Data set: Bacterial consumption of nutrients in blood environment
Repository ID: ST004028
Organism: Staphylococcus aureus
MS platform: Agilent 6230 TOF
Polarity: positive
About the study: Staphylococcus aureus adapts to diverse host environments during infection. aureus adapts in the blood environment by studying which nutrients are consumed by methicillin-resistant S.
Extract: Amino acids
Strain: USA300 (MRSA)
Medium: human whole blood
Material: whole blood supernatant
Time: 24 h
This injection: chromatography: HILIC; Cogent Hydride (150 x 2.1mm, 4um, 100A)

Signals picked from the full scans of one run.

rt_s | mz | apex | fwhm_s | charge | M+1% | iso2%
1027 | 337.056 | 1.1e4 | 63 | - | - | -
1027 | 56.972 | 8.4e3 | 15 | - | - | -
1027 | 224.104 | 7.1e3 | 27 | - | - | -
1027 | 219.139 | 6.7e3 | 15 | - | - | -
1027 | 240.117 | 6.3e3 | 9 | - | - | -
1028 | 249.092 | 1.0e4 | 13 | - | - | -
1028 | 199.083 | 9.0e3 | 24 | - | - | -
1028 | 520.346 | 6.6e3 | 19 | - | - | -
1029 | 315.029 | 9.1e3 | 16 | - | - | -
1030 | 142.073 | 1.0e4 | 24 | - | - | -
1030 | 154.072 | 6.6e3 | 53 | - | - | -
1031 | 77.508 | 6.8e3 | 316 | - | - | -
1032 | 127.045 | 3.0e4 | 13 | - | - | -
1032 | 287.092 | 1.6e4 | 282 | - | - | -
1032 | 171.085 | 1.3e4 | 24 | - | - | -
1032 | 305.112 | 1.3e4 | 69 | - | - | -
1033 | 199.014 | 2.5e4 | 183 | - | - | -
1033 | 311.147 | 8.6e3 | 21 | - | - | -
1034 | 195.098 | 3.0e4 | 43 | - | - | -
1034 | 115.047 | 2.8e4 | 10 | - | - | -
1034 | 279.096 | 1.1e4 | 7 | - | - | -
1035 | 228.100 | 2.3e4 | 7 | - | - | -
1035 | 205.053 | 1.2e4 | 23 | - | - | -
1035 | 311.155 | 9.2e3 | 18 | - | - | -
1035 | 199.126 | 8.0e3 | 17 | - | - | -
1036 | 273.083 | 8.8e3 | 11 | - | - | -
1037 | 322.184 | 1.6e4 | 14 | - | - | -
1037 | 223.096 | 1.6e4 | 46 | - | - | -
1037 | 233.073 | 1.5e4 | 16 | - | - | -
1037 | 248.081 | 1.2e4 | 24 | - | - | -
1038 | 213.108 | 1.5e4 | 22 | - | - | -
1038 | 307.121 | 1.2e4 | 134 | - | - | -
1038 | 221.067 | 1.1e4 | 7 | - | - | -
1038 | 302.972 | 8.6e3 | 29 | - | - | -
1039 | 241.094 | 3.3e4 | 39 | - | - | -
1039 | 132.081 | 2.8e4 | 77 | - | - | -
1039 | 215.114 | 2.0e4 | 17 | - | - | -
1039 | 134.085 | 1.9e4 | 261 | - | - | -
1039 | 159.008 | 1.7e4 | 90 | - | - | -
1040 | 104.105 | 1.5e4 | 29 | - | - | -
1040 | 313.997 | 1.1e4 | 116 | - | - | -
1041 | 127.032 | 3.1e4 | 16 | - | - | -
1041 | 291.096 | 1.1e4 | 90 | - | - | -
1041 | 178.123 | 8.8e3 | 38 | - | - | -
1041 | 277.099 | 8.6e3 | 64 | - | - | -
1041 | 175.028 | 7.5e3 | 35 | - | - | -
1042 | 84.995 | 1.1e4 | 8 | - | - | -
1042 | 309.133 | 7.8e3 | 46 | - | - | -
1042 | 212.099 | 6.9e3 | 8 | - | - | -
1043 | 276.086 | 8.3e3 | 40 | - | - | -
1044 | 216.082 | 7.1e3 | 6 | - | - | -
1045 | 221.111 | 2.4e4 | 11 | - | - | -
1045 | 295.211 | 1.6e4 | 119 | - | - | -
1045 | 205.053 | 1.2e4 | 31 | - | - | -
1046 | 200.049 | 1.2e4 | 15 | - | - | -
1046 | 189.064 | 6.9e3 | 17 | - | - | -
1047 | 266.106 | 6.9e3 | 13 | - | - | -
1048 | 262.090 | 1.2e4 | 31 | - | - | -
1048 | 277.103 | 9.1e3 | 16 | - | - | -
1048 | 142.072 | 8.9e3 | 18 | - | - | -
1048 | 178.126 | 8.4e3 | 9 | - | - | -
1049 | 240.119 | 6.4e3 | 20 | - | - | -
1050 | 200.006 | 1.8e4 | 192 | - | - | -
1050 | 233.074 | 1.4e4 | 13 | - | - | -
1050 | 254.108 | 7.3e3 | 21 | - | - | -
1051 | 224.014 | 1.6e4 | 486 | - | - | -
1051 | 251.116 | 1.6e4 | 21 | - | - | -
1052 | 171.089 | 1.4e4 | 8 | - | - | -
1052 | 272.099 | 9.8e3 | 58 | - | - | -
1052 | 57.069 | 6.4e3 | 290 | - | - | -
1053 | 216.085 | 7.0e3 | 7 | - | - | -
1054 | 228.097 | 2.4e4 | 57 | - | - | -
1054 | 313.994 | 9.0e3 | 10 | - | - | -
1054 | 277.099 | 8.7e3 | 13 | - | - | -
1054 | 199.079 | 8.5e3 | 9 | - | - | -
1056 | 322.188 | 1.7e4 | 30 | - | - | -
1056 | 234.107 | 8.4e3 | 15 | - | - | -
1056 | 319.138 | 8.4e3 | 50 | - | - | -
1056 | 413.226 | 8.2e3 | 268 | - | - | -
1057 | 302.973 | 6.9e3 | 14 | - | - | -
1058 | 249.098 | 1.2e4 | 26 | - | - | -
1058 | 224.102 | 7.4e3 | 10 | - | - | -
1058 | 218.149 | 7.2e3 | 14 | - | - | -
1058 | 277.177 | 6.3e3 | 51 | - | - | -
1059 | 248.083 | 1.2e4 | 15 | - | - | -
1059 | 219.139 | 7.2e3 | 8 | - | - | -
1060 | 295.142 | 1.2e4 | 20 | - | - | -
1060 | 224.108 | 6.7e3 | 14 | - | - | -
1060 | 352.957 | 6.6e3 | 20 | - | - | -
1062 | 278.213 | 1.9e4 | 150 | - | - | -
1062 | 285.111 | 1.1e4 | 11 | - | - | -
1062 | 520.339 | 6.5e3 | 9 | - | - | -
1063 | 127.047 | 3.0e4 | 19 | - | - | -
1063 | 199.082 | 1.1e4 | 13 | - | - | -
1064 | 362.976 | 7.1e3 | 21 | - | - | -
1064 | 329.159 | 6.8e3 | 27 | - | - | -
1065 | 212.103 | 7.6e3 | 21 | - | - | -
1065 | 209.184 | 7.3e3 | 37 | - | - | -
1066 | 195.096 | 3.2e4 | 42 | - | - | -
1066 | 200.048 | 1.2e4 | 7 | - | - | -
